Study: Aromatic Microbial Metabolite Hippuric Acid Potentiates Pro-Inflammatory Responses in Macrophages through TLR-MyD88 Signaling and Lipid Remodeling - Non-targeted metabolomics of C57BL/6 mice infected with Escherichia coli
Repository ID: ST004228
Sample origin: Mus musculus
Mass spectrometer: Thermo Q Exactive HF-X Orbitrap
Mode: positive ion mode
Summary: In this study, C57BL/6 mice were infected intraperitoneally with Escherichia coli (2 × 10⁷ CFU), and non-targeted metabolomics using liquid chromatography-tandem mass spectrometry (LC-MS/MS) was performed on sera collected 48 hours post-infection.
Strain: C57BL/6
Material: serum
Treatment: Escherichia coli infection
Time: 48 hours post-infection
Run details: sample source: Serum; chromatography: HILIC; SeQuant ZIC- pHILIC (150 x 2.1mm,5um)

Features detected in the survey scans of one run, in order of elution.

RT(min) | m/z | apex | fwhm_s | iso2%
8.52 | 127.0393 | 4.9e5 | 36 | -
8.52 | 488.1788 | 4.7e5 | 7 | -
8.52 | 598.2879 | 4.5e5 | 8 | -
8.52 | 433.6055 | 3.7e5 | 4 | -
8.54 | 121.5703 | 1.4e6 | 10 | -
8.54 | 120.0756 | 6.9e5 | 6 | -
8.54 | 97.0287 | 5.6e5 | 34 | -
8.54 | 197.1401 | 3.3e5 | 7 | -
8.54 | 127.0756 | 3.1e5 | 10 | -
8.56 | 107.0657 | 2.1e6 | 12 | -
8.56 | 206.1028 | 1.4e6 | 10 | -
8.56 | 214.1189 | 1.2e6 | 9 | -
8.56 | 331.1537 | 8.1e5 | 12 | -
8.56 | 124.0730 | 5.9e5 | 11 | -
8.56 | 183.5762 | 4.6e5 | 6 | -
8.56 | 109.0763 | 4.4e5 | 15 | -
8.56 | 98.0603 | 4.1e5 | 17 | -
8.56 | 697.1016 | 3.2e5 | 7 | -
8.58 | 128.0263 | 3.2e6 | 6 | -
8.58 | 258.1011 | 3.2e6 | 11 | -
8.58 | 248.0956 | 1.7e6 | 11 | -
8.58 | 56.0498 | 9.8e5 | 13 | -
8.58 | 121.0629 | 7.9e5 | 13 | -
8.58 | 247.1293 | 7.7e5 | 11 | -
8.58 | 628.0768 | 5.1e5 | 9 | -
8.58 | 349.1001 | 4.7e5 | 10 | -
8.58 | 174.0765 | 4.6e5 | 10 | -
8.58 | 189.0762 | 4.0e5 | 8 | -
8.58 | 212.1132 | 3.3e5 | 17 | -
8.58 | 358.1974 | 3.0e5 | 8 | -
8.60 | 245.0806 | 5.5e6 | 9 | -
8.60 | 501.0665 | 3.5e6 | 10 | -
8.60 | 108.0116 | 2.9e6 | 10 | -
8.60 | 212.1031 | 1.1e6 | 9 | -
8.60 | 126.0273 | 1.0e6 | 10 | -
8.60 | 84.0447 | 9.4e5 | 13 | -
8.60 | 518.0932 | 7.7e5 | 9 | -
8.60 | 252.0365 | 7.7e5 | 9 | -
8.60 | 112.0872 | 7.1e5 | 84 | -
8.60 | 203.0554 | 6.9e5 | 13 | -
8.60 | 503.0625 | 5.9e5 | 11 | -
8.60 | 495.1099 | 5.6e5 | 12 | -
8.60 | 212.0701 | 4.5e5 | 23 | -
8.60 | 462.1471 | 4.4e5 | 38 | -
8.61 | 127.0216 | 4.5e6 | 12 | -
8.61 | 258.1168 | 4.0e6 | 9 | -
8.61 | 376.0516 | 3.2e6 | 10 | -
8.61 | 258.0763 | 1.8e6 | 9 | -
8.61 | 258.1456 | 1.6e6 | 4 | -
8.61 | 258.1231 | 1.0e6 | 11 | -
8.61 | 78.0674 | 8.5e5 | 11 | -
8.61 | 102.1280 | 6.5e5 | 53 | -
8.61 | 86.0964 | 6.2e5 | 3 | -
8.61 | 240.0998 | 6.0e5 | 7 | -
8.61 | 120.0768 | 5.6e5 | 7 | -
8.61 | 250.0911 | 4.5e5 | 8 | -
8.61 | 440.0615 | 4.4e5 | 8 | -
8.61 | 141.0913 | 3.7e5 | 28 | -
8.61 | 229.0856 | 3.4e5 | 12 | -
8.63 | 148.0042 | 2.1e6 | 20 | -
8.63 | 120.0633 | 1.7e6 | 8 | -
8.63 | 393.0781 | 1.1e6 | 9 | -
8.63 | 258.0929 | 8.3e5 | 9 | -
8.63 | 258.1306 | 7.4e5 | 6 | -
8.63 | 259.3202 | 6.8e5 | 9 | -
8.63 | 378.0474 | 6.0e5 | 8 | -
8.63 | 256.9091 | 5.8e5 | 9 | -
8.63 | 62.7583 | 5.7e5 | 8 | -
8.63 | 239.1065 | 3.9e5 | 19 | -
8.63 | 126.4345 | 3.6e5 | 9 | -
8.63 | 62.7587 | 3.2e5 | 10 | -
8.63 | 121.0720 | 3.1e5 | 7 | -
8.65 | 446.1597 | 5.2e6 | 10 | -
8.65 | 127.0193 | 2.1e6 | 13 | -
8.65 | 280.0925 | 1.3e6 | 9 | -
8.65 | 98.9844 | 1.1e6 | 10 | -
8.65 | 64.7774 | 9.5e5 | 9 | -
8.65 | 283.1104 | 7.5e5 | 7 | -
8.65 | 64.7779 | 6.9e5 | 9 | -
8.65 | 129.0549 | 4.4e5 | 11 | -
8.65 | 60.0811 | 3.8e5 | 12 | -
8.67 | 174.0877 | 7.1e6 | 10 | -
8.67 | 184.0737 | 6.2e6 | 9 | -
8.67 | 126.0252 | 4.4e6 | 12 | -
8.67 | 284.1069 | 3.7e6 | 9 | -
8.67 | 259.1077 | 3.4e6 | 9 | -
8.67 | 125.0002 | 3.2e6 | 6 | -
8.67 | 336.0877 | 3.2e6 | 10 | -
8.67 | 626.0814 | 2.6e6 | 12 | -
8.67 | 361.0877 | 2.1e6 | 9 | -
8.67 | 126.0334 | 1.8e6 | 9 | -
8.67 | 126.0179 | 1.4e6 | 8 | -
8.67 | 445.1633 | 1.3e6 | 9 | -
8.67 | 262.1035 | 1.2e6 | 6 | -
8.67 | 173.0812 | 7.6e5 | 24 | -
8.67 | 469.1985 | 6.8e5 | 7 | -
8.67 | 58.0654 | 6.1e5 | 10 | -
8.69 | 130.1593 | 3.6e6 | 114 | -
8.69 | 126.0103 | 9.2e5 | 7 | -
8.69 | 58.0646 | 6.4e5 | 9 | -
